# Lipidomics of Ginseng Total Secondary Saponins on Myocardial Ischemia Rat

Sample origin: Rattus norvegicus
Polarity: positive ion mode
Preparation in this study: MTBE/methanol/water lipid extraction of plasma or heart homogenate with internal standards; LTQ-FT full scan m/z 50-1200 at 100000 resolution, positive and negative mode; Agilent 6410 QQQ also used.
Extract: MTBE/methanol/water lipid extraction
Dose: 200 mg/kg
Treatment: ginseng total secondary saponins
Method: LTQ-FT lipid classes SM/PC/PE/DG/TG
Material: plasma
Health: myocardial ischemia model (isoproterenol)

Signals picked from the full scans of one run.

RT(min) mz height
13.92 762.527 3.9e4
13.94 766.559 5.5e4
13.94 958.750 4.6e4
13.95 848.272 4.3e4
13.97 966.755 2.2e5
13.98 843.731 1.3e5
14.00 650.644 6.7e5
14.00 812.655 1.6e5
14.00 672.626 7.8e4
14.06 992.770 6.2e5
14.07 916.739 3.8e4
14.11 758.221 5.2e5
14.11 809.232 1.9e5
14.11 767.562 2.3e4
14.12 1072.309 8.0e4
14.12 934.749 3.7e4
14.17 942.755 4.4e5
14.18 664.660 1.8e5
14.18 682.613 3.1e4
14.18 973.795 2.9e4
14.21 758.570 3.4e4
14.23 1019.781 4.8e4
14.24 968.770 1.3e6
14.24 910.749 7.2e4
14.24 973.726 6.5e4
14.24 484.385 2.6e4
14.27 989.700 4.1e4
14.29 920.761 8.8e4
14.30 533.527 5.6e4
14.32 923.708 2.7e4
14.35 918.755 4.4e5
14.35 964.900 1.1e5
14.36 994.786 4.5e5
14.36 892.739 9.8e4
14.36 1020.802 2.6e4
14.38 949.725 6.3e4
14.39 944.770 1.5e6
14.39 965.700 4.3e4
14.45 922.290 6.5e4
14.47 949.801 1.8e5
14.47 472.385 2.2e4
14.50 996.802 1.9e5
14.50 810.537 2.6e4
14.53 403.233 8.0e4
14.54 714.618 1.5e5
14.54 420.259 7.2e4
14.54 906.754 5.4e4
14.54 442.389 4.6e4
14.54 459.322 3.2e4
14.56 868.739 5.8e4
14.59 970.786 5.4e5
14.59 912.765 6.1e4
14.63 1146.329 6.9e4
14.65 894.755 5.6e5
14.69 883.252 5.4e5
14.69 941.699 5.9e4
14.71 832.241 6.2e5
14.71 771.723 1.8e5
14.71 925.725 1.1e5
14.75 920.770 4.2e6
14.75 972.803 2.5e5
14.75 921.705 4.2e4
14.77 946.785 1.2e6
14.77 679.511 1.7e5
14.77 844.739 1.3e5
14.77 972.783 1.2e5
14.77 460.385 8.3e4
14.81 896.770 1.2e6
14.83 870.754 4.6e5
14.84 815.581 4.6e4
14.90 814.577 1.5e5
14.93 950.806 5.8e4
14.95 882.756 2.8e4
14.96 690.617 5.0e5
14.96 858.754 1.2e5
15.02 896.770 2.5e6
15.02 972.802 1.5e5
15.04 792.596 6.5e4
15.10 922.785 1.9e6
15.10 403.233 9.7e4
15.10 810.625 9.2e4
15.10 697.541 7.2e4
15.17 974.819 1.0e5
15.19 948.801 4.4e5
15.22 666.618 1.2e5
15.22 436.385 1.2e5
15.23 872.770 5.3e6
15.25 898.786 1.8e6
15.25 846.754 3.5e5
15.25 697.542 8.1e4
15.26 815.580 5.1e4
15.29 899.749 7.2e4
15.35 403.233 9.8e4
15.36 925.805 8.4e5
15.36 950.818 4.0e5
15.36 908.257 2.8e5
15.41 906.259 4.9e5
15.41 957.271 3.0e5
15.41 910.256 8.1e4
15.42 834.754 2.2e5
15.44 860.770 1.8e5
15.44 898.747 4.6e4
15.45 886.786 1.7e5
15.45 903.741 4.8e4
15.47 929.757 4.8e4
15.50 900.792 2.4e5
15.53 924.801 1.2e6
15.53 927.811 5.2e4
15.54 930.761 2.5e4
15.56 718.537 4.2e4
15.57 976.834 4.7e4
15.57 896.771 2.5e4
15.65 913.805 3.3e4
15.66 680.515 5.6e4
15.69 827.785 8.1e4
15.71 848.770 1.2e6
15.71 874.827 7.6e4
15.72 875.789 3.2e6
15.72 925.795 2.5e5
15.72 874.748 1.3e5
15.72 874.725 8.0e4
15.72 900.763 4.5e4
15.74 874.852 4.3e4
15.75 879.740 8.5e4
15.77 874.785 5.3e6
15.77 900.801 1.6e6
15.77 876.792 1.1e6
15.77 437.393 1.2e5
15.77 875.752 1.0e5
15.78 701.493 2.9e5
15.78 822.753 8.3e4
15.80 403.232 7.4e4
15.83 928.823 1.0e5
15.83 872.770 5.5e4
15.90 926.817 4.7e5
15.90 952.833 1.9e5
15.92 810.754 9.3e4
15.96 862.786 2.9e5
15.96 836.770 1.5e5
15.96 811.758 5.6e4
15.98 888.801 1.9e5
15.99 915.821 3.7e4
16.01 810.601 2.8e4
16.01 903.811 2.7e4
16.01 810.537 2.3e4
16.04 403.233 9.2e4
16.04 719.540 2.0e4
16.10 898.785 2.9e4
16.15 934.860 4.2e4
16.18 815.581 5.5e4
16.21 680.515 5.9e4
16.21 903.777 2.8e4
16.22 929.836 1.6e5
16.22 793.598 3.3e4
16.24 824.770 1.6e5
16.27 907.772 5.7e4
16.28 825.773 1.0e5
16.28 876.740 3.2e4
16.28 876.844 2.6e4
16.31 876.801 3.0e6
16.31 902.817 1.3e6
16.31 850.785 7.3e5
16.31 980.279 3.6e5
16.31 928.833 2.5e5
16.31 1031.290 2.2e5
16.31 881.757 1.1e5
16.31 927.812 9.1e4
16.31 438.400 6.6e4
16.31 792.595 6.4e4
16.46 872.770 3.9e4
16.48 810.535 1.8e4
16.54 869.833 2.2e5
16.54 838.786 1.0e5
16.54 865.805 9.3e4
16.54 936.874 6.0e4
16.54 875.789 4.7e4
16.54 922.859 3.5e4
16.57 942.849 2.2e4
16.58 890.817 1.9e5
16.58 864.801 1.3e5
16.58 916.833 7.1e4
16.58 954.849 5.9e4
16.60 786.600 2.5e4
16.64 922.787 1.8e4
16.66 1006.880 2.0e4
16.69 896.770 1.9e4
16.69 767.563 1.8e4
16.70 425.215 1.7e4
16.84 930.848 2.2e5
16.84 936.874 7.4e4
16.89 904.833 5.3e5
16.89 931.852 1.4e5
16.89 937.878 4.0e4
16.89 793.599 3.0e4
16.90 878.817 6.1e5
16.90 857.833 3.2e5
16.90 852.801 3.0e5
16.90 956.865 7.1e4
16.90 883.773 4.2e4
16.90 982.880 3.9e4
16.90 909.788 3.4e4
16.95 907.842 2.1e4
16.95 878.780 1.8e4
16.96 881.828 2.2e4
16.96 442.389 1.8e4
16.98 857.755 1.9e4
16.98 877.805 1.8e4
17.10 873.773 2.2e4
17.13 862.822 2.5e4
17.18 945.868 2.6e4
17.21 893.836 4.5e4
17.22 918.849 9.6e4
17.22 866.818 6.0e4
17.22 944.864 5.8e4
17.22 425.215 3.0e4
17.22 971.883 1.8e4
17.24 983.884 3.5e4
17.24 786.601 2.5e4
17.25 892.833 7.6e4
17.25 920.771 2.3e4
17.27 970.880 3.0e4
17.27 982.880 2.5e4
17.27 588.410 2.0e4
17.30 798.588 1.8e4
17.34 1054.298 8.2e4
17.34 1105.309 4.8e4
17.48 888.873 1.9e4
17.54 882.839 2.6e4
17.56 932.864 1.4e5
17.56 762.527 2.1e4
17.57 906.849 1.8e5
17.57 958.880 1.4e5
17.57 984.895 6.6e4
17.57 1010.911 2.8e4
17.60 880.833 1.3e5
17.62 986.905 2.0e4
17.77 420.259 2.8e4
17.85 864.837 1.9e4
17.86 922.787 1.8e4
17.89 972.896 3.6e4
17.89 890.853 1.8e4
17.92 767.562 1.9e4
17.94 946.880 6.5e4
17.94 920.864 4.5e4
17.94 758.569 3.3e4
17.94 894.849 3.0e4
17.94 782.569 2.1e4
17.95 403.233 4.8e4
17.95 1010.912 2.0e4
17.95 803.543 1.9e4
17.98 947.883 4.5e4
18.02 984.896 1.9e4
18.09 471.270 2.0e4
18.11 588.410 2.4e4
18.11 898.786 1.8e4
18.15 420.259 2.0e4
18.28 1012.928 2.6e4
18.29 986.911 1.0e5
18.31 960.896 1.1e5
18.31 934.880 7.4e4
18.35 909.867 4.1e4
18.35 908.865 4.0e4
18.46 719.541 3.0e4
18.52 1128.316 2.5e4
18.66 948.896 3.8e4
18.69 922.880 3.3e4
18.73 974.911 2.9e4
18.73 425.215 2.6e4
18.73 923.883 2.1e4
18.73 1000.927 2.0e4
18.81 766.559 4.3e4
18.81 420.259 2.5e4
18.83 758.569 3.2e4
18.87 762.528 1.7e4
19.00 759.573 1.8e4
19.01 1014.943 2.6e4
19.07 1015.946 2.5e4
19.09 962.911 7.3e4
19.10 988.927 6.7e4
19.10 471.270 2.0e4
19.12 936.896 3.3e4
19.15 425.215 2.4e4
19.27 425.215 3.1e4
19.33 786.600 2.9e4
19.40 803.543 2.5e4
19.53 950.911 2.5e4
19.69 767.561 2.2e4
19.72 803.542 2.1e4
19.73 441.189 1.7e4
19.83 815.581 2.2e4
19.84 1042.974 1.9e4
19.86 995.974 1.6e5
19.89 803.543 2.7e4
19.93 990.943 3.0e4
19.95 964.927 2.1e4
19.99 991.944 2.3e4
20.10 425.215 3.1e4
20.41 420.259 2.1e4
20.46 425.215 2.9e4
20.64 471.270 1.8e4
20.89 403.233 3.6e4
21.04 420.259 2.0e4
21.15 920.771 1.9e4
21.35 413.266 1.9e4
21.38 420.259 2.3e4
21.47 425.215 3.8e4
22.38 420.259 2.1e4
22.66 425.215 3.6e4
23.52 425.215 3.4e4
